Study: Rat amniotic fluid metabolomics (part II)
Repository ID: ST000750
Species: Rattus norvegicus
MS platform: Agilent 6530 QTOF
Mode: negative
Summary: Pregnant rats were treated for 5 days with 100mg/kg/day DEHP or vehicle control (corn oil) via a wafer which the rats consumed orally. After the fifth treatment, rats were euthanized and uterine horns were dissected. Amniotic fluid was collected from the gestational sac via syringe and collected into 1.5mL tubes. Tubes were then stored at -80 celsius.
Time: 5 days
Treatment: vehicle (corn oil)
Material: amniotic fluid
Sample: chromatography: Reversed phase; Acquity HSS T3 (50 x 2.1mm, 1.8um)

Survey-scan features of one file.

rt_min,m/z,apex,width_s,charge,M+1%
25.08,362.944,1.1e3,19,1,29
25.09,189.915,8.6e2,13,-,-
25.10,215.872,9.1e2,11,-,-
25.11,853.646,8.4e2,7,-,-
25.12,863.560,8.6e2,17,-,-
25.16,346.903,9.4e2,22,-,-
25.16,700.529,2.6e3,6,1,58
25.17,750.543,1.8e3,5,1,62
25.17,764.580,1.5e3,7,1,49
25.17,612.832,8.2e2,56,-,-
25.18,226.976,1.2e3,59,-,-
25.19,104.953,1.0e3,20,-,-
25.19,482.874,9.4e2,14,-,-
25.19,570.845,9.1e2,44,-,-
25.21,260.905,1.1e3,12,-,-
25.21,446.907,8.6e2,9,-,-
25.22,195.811,8.6e2,4,-,-
25.23,232.916,1.4e3,29,-,-
25.24,842.535,8.6e2,5,-,-
25.25,327.183,1.1e3,5,-,-
25.25,284.928,9.4e2,20,-,-
25.26,393.165,8.4e2,11,-,-
25.29,102.952,2.9e3,24,-,-
25.32,207.924,1.3e3,17,-,-
25.33,871.618,9.9e2,6,1,61
25.34,790.597,2.2e3,7,1,45
25.35,260.902,1.0e3,8,-,-
25.35,793.602,9.8e2,6,1,63
25.36,750.544,3.3e3,5,1,47
25.36,842.632,8.9e2,6,-,-
25.37,197.807,1.1e3,5,-,-
25.37,148.933,1.0e3,8,-,-
25.37,414.888,1.1e3,16,-,-
25.37,271.835,9.3e2,27,-,-
25.38,245.894,9.1e2,4,-,-
25.39,856.607,1.1e3,8,-,-
25.39,939.608,9.8e2,6,1,49
25.39,284.922,9.3e2,6,-,-
25.40,846.663,8.7e2,5,1,62
25.40,938.610,8.3e2,6,-,-
